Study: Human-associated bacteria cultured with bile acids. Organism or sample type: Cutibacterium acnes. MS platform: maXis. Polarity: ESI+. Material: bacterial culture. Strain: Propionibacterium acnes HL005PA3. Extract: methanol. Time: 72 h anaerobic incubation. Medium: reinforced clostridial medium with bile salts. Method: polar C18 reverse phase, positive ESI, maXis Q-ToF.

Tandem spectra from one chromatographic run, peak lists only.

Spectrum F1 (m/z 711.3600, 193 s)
DOMINANT [50-100%]	428.2193 331.1660 86.0970
MAJOR [15-50%]	673.3264 429.2145 698.3807 488.2861 419.2289 674.3378 610.3541 314.1428 699.3871 575.2931 576.3084 226.1177 296.1673 526.2683 618.3165

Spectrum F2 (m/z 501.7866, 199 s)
DOMINANT [50-100%]	229.1550
MAJOR [15-50%]	217.1316 185.1657 383.2261 86.0954 286.1760 213.1594 136.0760 245.1275 261.1277 120.0791 183.1481
MINOR [4-15%]	155.0802 230.1586 233.1298 399.2005 127.0857 376.2263

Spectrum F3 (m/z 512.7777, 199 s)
DOMINANT [50-100%]	185.1657 136.0774
MAJOR [15-50%]	86.0961 245.1143
MINOR [4-15%]	213.1606 348.1505 405.2306 269.0197 230.1635 466.9611 150.0945 164.9848 272.0654 313.2578 342.1739 198.9850 302.1778 336.9158

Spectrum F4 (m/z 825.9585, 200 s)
DOMINANT [50-100%]	344.1825 725.4175
MAJOR [15-50%]	583.3251 726.4185 707.4084 626.3492 584.3279 345.1869 496.3131
MINOR [4-15%]	331.1631 230.1144 227.1019 395.2681 708.4117 296.1986 247.1285 346.1912 397.2454

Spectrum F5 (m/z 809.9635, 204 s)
DOMINANT [50-100%]	360.1919
MAJOR [15-50%]	361.1986 263.1390
MINOR [4-15%]	264.1408 459.2649 325.1833 215.1387
TRACE [0-4%]	86.0962 211.1431 764.4283 355.0499 228.1373 311.0822 638.3575 296.1935 556.3485 197.1263 537.3139

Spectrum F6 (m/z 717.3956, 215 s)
DOMINANT [50-100%]	245.1130
MAJOR [15-50%]	508.2720 583.3229 409.2064 86.0980 509.2755 200.1396 573.2867 607.3401
MINOR [4-15%]	211.1440 558.2861 622.0302 342.1862 576.2367 466.0162 606.8491 472.3056 634.9493

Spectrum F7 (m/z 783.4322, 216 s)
DOMINANT [50-100%]	344.1784 583.3227
MAJOR [15-50%]	345.1876 227.1027 455.2365 343.1846 555.3332 472.2887 169.1340 326.1711 391.2459 779.4183 496.2575 296.2030 574.3539 774.9398
MINOR [4-15%]	649.0107 289.0912

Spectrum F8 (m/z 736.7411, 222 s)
DOMINANT [50-100%]	200.1398 474.7448
MAJOR [15-50%]	228.1296 475.2563
MINOR [4-15%]	183.1140 666.0258 344.1826 651.3525 201.1452 478.2814 418.2408 519.2889 359.2049 417.2437 554.8403 308.1925 434.1712 719.3729

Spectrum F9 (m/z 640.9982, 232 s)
DOMINANT [50-100%]	233.1286 602.0245 84.0808 199.0743 456.9891 245.1130 587.2739 84.0449 451.1047 568.1783 139.0722 272.1066 86.0953 227.1062 375.0104 447.2480 525.8385 560.7397

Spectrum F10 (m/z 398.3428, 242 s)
DOMINANT [50-100%]	214.0817 359.1007 334.9963 328.1052 220.0324 213.9566 113.0036 194.9341 363.1716 98.9755 333.9451 133.9921 135.0597 266.0941 266.9128 354.0166 207.9372 99.9870

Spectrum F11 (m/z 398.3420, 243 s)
DOMINANT [50-100%]	398.3421
MINOR [4-15%]	126.9626 190.0826 198.1857 182.0918 289.9569 157.9905 247.9284 133.9708 271.8633 174.9906 134.9750 273.2902 207.9909 149.0244 163.1467 116.9734 216.1196

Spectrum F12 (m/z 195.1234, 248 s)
DOMINANT [50-100%]	135.0442 107.0497
MINOR [4-15%]	141.1349 108.0519 136.0464 122.0215 107.0825 97.0641 172.9696 168.9735 91.0505 117.1254 94.0274 109.9277
TRACE [0-4%]	185.9134

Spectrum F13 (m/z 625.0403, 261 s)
DOMINANT [50-100%]	622.0289
MAJOR [15-50%]	623.0313
MINOR [4-15%]	540.0057 477.9909 558.0163
TRACE [0-4%]	475.9948 393.9719 413.9744 455.9908 541.0123 415.9741 289.9439 331.9527 351.9626 457.9874

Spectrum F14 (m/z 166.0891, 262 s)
DOMINANT [50-100%]	84.9600
MAJOR [15-50%]	103.0516 120.0832
MINOR [4-15%]	141.0985 121.0675 102.9704 125.0040 83.9528 107.0482 93.0541 122.0605
TRACE [0-4%]	94.0627 113.9637

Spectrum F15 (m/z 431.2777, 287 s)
DOMINANT [50-100%]	431.2795
MINOR [4-15%]	233.1068 276.9901 248.1209 152.9511 193.1236 256.9938 388.1146 219.0978 266.9099 272.9638 376.9022 158.9624 396.2635 396.8960 180.9849 239.9985 299.9123

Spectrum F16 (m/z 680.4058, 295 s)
DOMINANT [50-100%]	355.2632
MAJOR [15-50%]	373.2747 632.4030 356.2680 374.2755
MINOR [4-15%]	466.2572 632.9106 651.8893 465.2506 623.3974 410.2617 624.9110 633.4047 401.2525 447.2445 431.2808 651.3801 419.2628

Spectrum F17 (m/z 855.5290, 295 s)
DOMINANT [50-100%]	855.5297 465.2542
MAJOR [15-50%]	447.2478 466.2552 453.2583 483.2675
MINOR [4-15%]	448.2545 432.2850 431.2716 651.3875 355.2570 467.2715 373.2748 161.1347 599.8749 417.1925 403.2224 442.2899

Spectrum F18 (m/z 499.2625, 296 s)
DOMINANT [50-100%]	453.2590
MAJOR [15-50%]	454.2635
MINOR [4-15%]	435.2428 355.2670 455.2628 443.2366
TRACE [0-4%]	469.2471 84.0825 417.2386 337.2597 409.1773 380.2106 245.1510 420.2222 105.0679 161.1379 299.0680 93.0705

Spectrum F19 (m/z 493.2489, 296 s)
DOMINANT [50-100%]	465.2518 447.2453
MAJOR [15-50%]	466.2593 429.2293 431.2771 483.2634 411.2213 448.2540
MINOR [4-15%]	355.2704 82.9443 435.2440 456.7482 453.2564 469.2465 407.2502 484.2643 429.7210 430.2366

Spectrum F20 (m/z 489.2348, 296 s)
DOMINANT [50-100%]	447.2444 465.2538 431.2767 429.2339
MAJOR [15-50%]	483.2753 80.9468 453.2510 434.2354 227.1497 411.2307 355.2631 213.1642 433.2318
MINOR [4-15%]	449.2757 209.1353 466.2618 337.2528 454.2625

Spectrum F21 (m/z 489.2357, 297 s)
DOMINANT [50-100%]	465.2521 431.2744
MAJOR [15-50%]	453.2636 80.9483 447.2362 411.2234 432.2905 433.2330 429.2358
MINOR [4-15%]	434.2466 435.2326 456.7471 466.2508 388.7269 325.1478 483.2614 95.0863 241.1940

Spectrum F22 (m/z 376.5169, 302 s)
DOMINANT [50-100%]	356.2644
MAJOR [15-50%]	95.0829 255.2035 173.1354 146.1030 213.1684 254.2056 292.9120 158.1156 109.1062
MINOR [4-15%]	247.1703 105.0686 245.1488 374.2722 256.2073 275.1921 294.6786 182.1258

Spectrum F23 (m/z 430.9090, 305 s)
DOMINANT [50-100%]	90.9745 329.0237 414.2552 285.0873 210.1235 197.1358 232.9318 233.0318 334.9720 268.9601 292.8877
MAJOR [15-50%]	243.0479 415.2459 424.1781 355.0893 272.9427 282.9383 266.9015

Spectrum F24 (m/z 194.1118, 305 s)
DOMINANT [50-100%]	135.0441 107.0492
MINOR [4-15%]	136.0560 131.0001 108.0516 135.0930 121.0791 162.9125 134.9603 140.0879 176.0605 149.0600 106.0533 106.0730 137.0630 176.9780 92.0241 85.9456

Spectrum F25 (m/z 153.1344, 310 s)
DOMINANT [50-100%]	127.0868 96.0790 108.0788 126.9680 98.0575 102.9510 83.0596 124.0874 125.1070 134.0617
MAJOR [15-50%]	139.0998

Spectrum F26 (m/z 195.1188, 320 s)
DOMINANT [50-100%]	135.0452
MAJOR [15-50%]	107.0498
MINOR [4-15%]	136.0452 136.0840 166.0045 98.9723 113.9408 115.0515 92.0568 179.0263
TRACE [0-4%]	153.0654

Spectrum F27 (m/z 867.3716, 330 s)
DOMINANT [50-100%]	453.1684
MAJOR [15-50%]	454.1701
MINOR [4-15%]	455.1745
TRACE [0-4%]	438.1956 727.5698 393.1609 217.1291 453.3940 226.9525 320.0350 248.0874 457.2122 310.8690 508.3612 492.8205 324.1766 530.8200 840.7006

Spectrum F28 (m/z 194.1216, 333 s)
DOMINANT [50-100%]	135.0454 107.0489
MAJOR [15-50%]	194.1183
MINOR [4-15%]	139.0411 149.1084 122.0309 134.9648 112.9912 120.0788 154.0759 133.0683

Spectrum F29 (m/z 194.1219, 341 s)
DOMINANT [50-100%]	107.0488 135.0437
MINOR [4-15%]	118.0447 161.9486 136.0512 140.9740 98.0589 140.9476 158.9280 113.9600

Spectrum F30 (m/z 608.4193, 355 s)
DOMINANT [50-100%]	357.2792
MAJOR [15-50%]	358.2830 449.2580
MINOR [4-15%]	467.2692 431.2478 339.2708 468.2742 359.2877 403.7710 450.2638
TRACE [0-4%]	275.2005 432.2532 161.1329 403.2680 412.2734 247.1692 421.2793 207.1391

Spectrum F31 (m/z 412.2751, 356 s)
DOMINANT [50-100%]	357.2809
MAJOR [15-50%]	358.2856
MINOR [4-15%]	161.1340 215.1784 229.1966 243.2115 121.1026 135.1162 247.1683 339.2667 396.2314 395.2239 263.2033 235.1692 359.2823 195.1396 147.1205 163.1505

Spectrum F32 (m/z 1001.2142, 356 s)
DOMINANT [50-100%]	608.4202 608.9221
MAJOR [15-50%]	609.4218
MINOR [4-15%]	609.9248 357.2790 599.4172 358.2845
TRACE [0-4%]	610.4135 823.5416 600.4158 599.9225 824.5320 590.4077 805.0714 610.9327 590.9188 805.5323

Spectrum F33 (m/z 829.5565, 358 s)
DOMINANT [50-100%]	437.2636
MAJOR [15-50%]	437.1932 438.2667
MINOR [4-15%]	438.1927 415.2833 757.5122 439.2736 829.5521 416.2896
TRACE [0-4%]	441.2477 357.2852 809.5703 358.2781 433.3016 758.5044 453.2498 126.0564 148.1227

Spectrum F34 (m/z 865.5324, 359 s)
DOMINANT [50-100%]	473.2383
MAJOR [15-50%]	475.2376 437.2590
MINOR [4-15%]	80.9466 474.2369 415.2903 476.2617 298.9913 824.5296 438.2756 705.3029 829.5611 421.1715 477.2346 732.9960
TRACE [0-4%]	825.5289 289.0021 477.1651

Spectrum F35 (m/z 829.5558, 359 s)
DOMINANT [50-100%]	437.2661
MINOR [4-15%]	437.1960 438.2678 439.2747 438.2023 829.5583 415.2853
TRACE [0-4%]	455.2619 827.5155 435.2457 421.1570 491.2821 560.2899 757.4928 456.2910 214.8478 825.5180 203.1516

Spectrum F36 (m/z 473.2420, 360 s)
DOMINANT [50-100%]	80.9480 431.2474 437.2634 415.2816
MAJOR [15-50%]	449.2675 413.2367 467.2690 395.2343 432.2586 82.9445 414.3078
MINOR [4-15%]	438.2572 140.0696 149.1235 151.1115 471.2682 232.9584 90.9744

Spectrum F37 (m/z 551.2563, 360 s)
DOMINANT [50-100%]	437.2641
MAJOR [15-50%]	438.2679
MINOR [4-15%]	431.2534 449.2654 505.2609 407.2029 253.0493 356.0814 221.8544 455.2879 451.2673 506.2503 421.2493 415.2815 251.1252 489.2204 397.2513 420.8986

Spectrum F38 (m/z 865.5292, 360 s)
DOMINANT [50-100%]	473.2418
MAJOR [15-50%]	437.2657 80.9484 474.2400 475.2392
MINOR [4-15%]	438.2680 495.2353 476.2411 829.5794 434.9848 611.2202 679.2346 627.1830 487.2017 492.7799 658.9634 756.5137 475.3776

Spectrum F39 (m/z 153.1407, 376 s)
DOMINANT [50-100%]	153.1381
MAJOR [15-50%]	125.1106
MINOR [4-15%]	137.0975 110.0796 123.0966 82.0643 85.0376

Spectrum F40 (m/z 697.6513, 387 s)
DOMINANT [50-100%]	360.3226
MAJOR [15-50%]	226.9543
MINOR [4-15%]	90.9762 361.3284 437.2788 164.0445 305.1760 585.2128 177.0477 158.9636 200.9524 664.7343 252.1623 360.0400 485.3649 607.2971 411.2348 485.1979

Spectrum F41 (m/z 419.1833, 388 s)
DOMINANT [50-100%]	419.1876
MAJOR [15-50%]	321.1485 157.0289
MINOR [4-15%]	329.2108 363.1369 286.1059 331.2111 283.0532 350.9963 215.9689 149.0230 121.1019 417.3094 158.9617 322.1476 347.0966 417.2372 119.0841

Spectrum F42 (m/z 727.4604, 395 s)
DOMINANT [50-100%]	727.4666
MAJOR [15-50%]	320.8674
MINOR [4-15%]	388.8518 464.2462 90.9775 354.8452 682.9971 315.1799 377.9552 525.8207 556.9861 660.9935 324.8159 352.8419 423.0996 479.2398 318.9975 688.9836

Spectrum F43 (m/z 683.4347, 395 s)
DOMINANT [50-100%]	683.4305
MINOR [4-15%]	345.2515 216.9159 158.9660 455.2042 345.9784 90.9782 341.2043 346.7895 593.1696 359.0293 345.7936 499.1555 616.2944 242.9383 128.9402 681.3391 99.0813

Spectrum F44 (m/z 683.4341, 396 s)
DOMINANT [50-100%]	683.4309
MINOR [4-15%]	226.9489 243.9424 517.7916 415.3066 423.2015
TRACE [0-4%]	237.8796 517.2413 385.2386 199.0439 106.9646 495.2561 219.9468 481.2458 232.9252 321.8604 356.2747 569.3931

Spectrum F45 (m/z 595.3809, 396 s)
DOMINANT [50-100%]	595.3849
MAJOR [15-50%]	592.3472
MINOR [4-15%]	184.8886 200.9472 158.9621 534.2654 178.1244 216.1144 593.3782 593.8657 416.8946 274.9540 213.0522 334.2395 425.1075 562.3653 593.5629 426.2418

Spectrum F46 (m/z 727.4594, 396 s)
DOMINANT [50-100%]	727.4612
MAJOR [15-50%]	320.8645
MINOR [4-15%]	252.8742 226.9505 419.2913 86.0622 343.2141 390.1695 388.8574 724.4478 456.8287 280.9139 457.0867 378.9220 398.8797 100.0759 670.2883 330.9027

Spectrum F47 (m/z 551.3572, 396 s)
DOMINANT [50-100%]	551.3518
MINOR [4-15%]	485.2492 139.0839 268.9562 291.2132 271.0951 548.3132 194.1207 531.3704 530.4846 90.9742 277.2196 191.9682 236.9041 173.0788 549.3046 248.0458 254.1122

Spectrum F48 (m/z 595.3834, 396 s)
DOMINANT [50-100%]	595.3835
MINOR [4-15%]	184.8911 320.8764 252.8799 421.7413 312.2936 264.9351 593.3536 373.1964 257.1474 593.5565 242.9276 416.9901
TRACE [0-4%]	216.0892 254.1412 565.2553 200.2358 592.5671

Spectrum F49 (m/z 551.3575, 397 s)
DOMINANT [50-100%]	551.3527
MINOR [4-15%]	345.2304 226.9517 346.2748 549.3470 482.9946
TRACE [0-4%]	281.1132 346.2368 90.9753 287.1379 431.2823 109.0993 371.9350 95.0479 508.9200 492.3008 88.0383 147.1191

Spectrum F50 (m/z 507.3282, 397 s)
DOMINANT [50-100%]	507.3284
MINOR [4-15%]	437.2638 505.3212 171.0050 184.8912 207.1357 255.1024 177.1241 410.0964 127.0389 505.1396 128.9481 422.2328 469.2991 419.2792 453.1904
TRACE [0-4%]	376.1260 419.6999

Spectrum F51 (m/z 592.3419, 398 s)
DOMINANT [50-100%]	184.8940 320.8617 321.8640
MAJOR [15-50%]	589.3927 590.3260 589.3546 147.1169 266.1463 317.1302 342.8139 406.9445 386.1824 533.2745 536.2915 590.3825 151.0756 252.8864 280.9186

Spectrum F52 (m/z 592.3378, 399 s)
DOMINANT [50-100%]	320.8668
MAJOR [15-50%]	592.3459 252.8768 184.8860 590.3262
MINOR [4-15%]	414.7805 550.5720 562.6653 95.0863 256.0836 512.8707 590.5834 389.8658 407.2476 402.9453 561.3023 203.0675 228.9559

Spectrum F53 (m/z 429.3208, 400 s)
DOMINANT [50-100%]	429.3216
MAJOR [15-50%]	158.9691 90.9793
MINOR [4-15%]	226.9516 261.1347 412.2918 426.4623 274.0853 159.9671 207.1381 115.0775 427.2105 202.0674 324.3345
TRACE [0-4%]	224.1218 184.8948 427.3553 426.3671

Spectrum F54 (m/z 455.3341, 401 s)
DOMINANT [50-100%]	455.3329
MAJOR [15-50%]	184.8889
MINOR [4-15%]	326.1996 437.2658 299.2215 182.8831 185.8985 203.0428 320.8735 164.9317 128.9530 366.4043 425.1188 439.2142 437.2192 379.0060 281.1062 381.3275

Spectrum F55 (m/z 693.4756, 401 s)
DOMINANT [50-100%]	693.4759
MINOR [4-15%]	216.9181 226.9582 200.9556 652.1165 137.1304 350.9488 264.9276 239.0979 573.2394 433.2968 232.1171 360.3280 266.8184 352.8225 412.8676 437.2675 227.9504

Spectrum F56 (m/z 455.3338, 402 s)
DOMINANT [50-100%]	455.3323
MAJOR [15-50%]	184.8875
MINOR [4-15%]	193.0922 165.0461 182.8936 452.3073 139.0762 252.8733 80.9473 95.0887 138.1326 211.0389
TRACE [0-4%]	415.2842 309.1315 453.2428 362.8306 381.3294 405.8126

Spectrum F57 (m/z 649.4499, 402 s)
DOMINANT [50-100%]	649.4531
MINOR [4-15%]	519.2932 200.9520 229.0064 395.9956 283.2650 517.1168 174.9675 391.2534 378.9135 624.8057 472.1909 103.0122 174.9551 244.8419 404.8452 336.0082 345.1182

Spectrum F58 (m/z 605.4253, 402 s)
DOMINANT [50-100%]	605.4222
MAJOR [15-50%]	200.9542
MINOR [4-15%]	158.9644 170.1037 603.5314 226.9564 333.8400 343.2113 128.9534 303.8338 603.4669 354.8347 359.0610 405.1983 242.8907 388.7757
TRACE [0-4%]	226.8772 256.2632

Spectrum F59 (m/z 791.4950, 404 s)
DOMINANT [50-100%]	791.4922
MINOR [4-15%]	158.9602 320.9541 491.0006 516.1083 516.7098 200.9545 252.8866 266.1574 735.4492 448.9044 512.8409 244.8579 346.7957 256.9643 278.0490 354.2220 536.1965

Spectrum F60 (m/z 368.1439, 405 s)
DOMINANT [50-100%]	184.8905
MAJOR [15-50%]	186.8909 284.2807 308.0120 330.1945 82.0355 298.8100 331.3120 184.8575 284.1526
MINOR [4-15%]	83.0584 333.2885 93.0713 226.0815 325.1610

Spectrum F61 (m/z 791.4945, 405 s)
DOMINANT [50-100%]	791.4880
MINOR [4-15%]	320.8596 226.9513 589.3757 760.4754 295.1497 200.9550 498.9678 539.4924 140.0687 314.9559 184.8860 688.7636 184.0738 341.1952 352.8017 455.2559 684.9364

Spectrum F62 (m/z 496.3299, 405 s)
DOMINANT [50-100%]	158.9643 90.9774 496.3266
MAJOR [15-50%]	494.2879 493.2784 226.9545 437.2119 427.3162
MINOR [4-15%]	494.5607 455.3092 351.1886 181.0839 438.2237 147.1172 359.2473 431.2674 185.8933 263.8639

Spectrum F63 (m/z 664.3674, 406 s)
DOMINANT [50-100%]	664.3685
MINOR [4-15%]	608.3140 320.8624 226.9500 252.8745 346.7939 646.3660 621.3666 546.2972 437.3959 290.8521 136.0652 552.6855 456.8370 547.3074
TRACE [0-4%]	309.1764 357.1674 412.7968

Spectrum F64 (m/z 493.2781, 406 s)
DOMINANT [50-100%]	493.2767
MAJOR [15-50%]	437.2134 184.8909 491.2967 409.2184 90.9758
MINOR [4-15%]	83.0608 379.1249 435.1346 387.1849 438.2091 325.2033 345.1737 439.2332 218.9145 491.4318 465.2805 290.8511

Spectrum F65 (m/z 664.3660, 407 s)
DOMINANT [50-100%]	664.3683
MAJOR [15-50%]	252.8792
MINOR [4-15%]	608.3011 226.9563 216.9261 388.8450 136.0649 546.2950 128.9548 200.9533 90.9778 359.0283 164.0263 311.3081 661.9701 415.1992
TRACE [0-4%]	621.3494 222.1580

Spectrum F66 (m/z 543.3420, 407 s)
DOMINANT [50-100%]	407.2419
MAJOR [15-50%]	200.9521 543.3417 408.2428
MINOR [4-15%]	284.3019 311.2958 226.8857 252.8739 541.5399 487.2806
TRACE [0-4%]	409.2479 158.9692 540.5409 201.9565 294.8654 257.2664 256.2626 312.2935

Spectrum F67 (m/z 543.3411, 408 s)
DOMINANT [50-100%]	407.2433 543.3430
MAJOR [15-50%]	408.2397 200.9514 476.2979
MINOR [4-15%]	409.2484 256.2610 475.2866 477.3075
TRACE [0-4%]	283.2658 311.2938 487.2697 540.5373 266.1513 320.8625 407.3581 163.0005 257.2652

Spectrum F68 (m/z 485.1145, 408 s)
DOMINANT [50-100%]	90.9785 228.2309 437.2640 482.3091 181.1585 483.2490 419.1780 89.0623 252.8903 176.0683 249.1465 278.9621
MAJOR [15-50%]	243.8442 468.4522 240.9500 483.3889 285.8201 301.0629

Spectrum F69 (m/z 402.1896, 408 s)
DOMINANT [50-100%]	399.3075
MAJOR [15-50%]	346.1257 400.3139
MINOR [4-15%]	217.1914 402.1861 278.0652 240.0894 290.0601 361.7300 245.1673 398.8275 399.8491

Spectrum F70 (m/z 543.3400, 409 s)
DOMINANT [50-100%]	407.2423
MAJOR [15-50%]	543.3401 476.3011 408.2430 200.9532
MINOR [4-15%]	477.3043 487.2799 409.2498 279.1587 256.2657
TRACE [0-4%]	474.2823 410.2602 294.8623 284.2983 151.0732 478.3120 476.2549 322.1846

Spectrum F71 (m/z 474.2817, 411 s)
DOMINANT [50-100%]	474.2816
MAJOR [15-50%]	200.9523 420.2377 90.9766
MINOR [4-15%]	252.8724 132.9849 418.2202 144.9433 207.0575 225.0992 267.1352 429.3420 201.9500 203.0337 331.1482 421.2712 407.2876 335.1170

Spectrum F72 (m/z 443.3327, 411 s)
DOMINANT [50-100%]	443.3326
MINOR [4-15%]	184.8908
TRACE [0-4%]	145.0991 441.0888 109.1029 253.1369 377.1931 123.0398 389.3052 382.9666 128.9512

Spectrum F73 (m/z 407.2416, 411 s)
DOMINANT [50-100%]	407.2418
MINOR [4-15%]	172.9857 200.9503 405.2654 191.1746 268.1840 349.2002 135.0061 155.0677 161.1293 405.2440 323.2099 402.7003 184.8880 405.1813 309.1518

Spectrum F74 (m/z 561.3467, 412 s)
DOMINANT [50-100%]	561.3521
MAJOR [15-50%]	559.3833
MINOR [4-15%]	559.1252 389.2493 491.3127 461.2979 559.5171 282.2795 506.3019
TRACE [0-4%]	417.2409 415.9733 153.0903 226.9513 407.2559 408.2434 505.2900 357.1578 211.0759
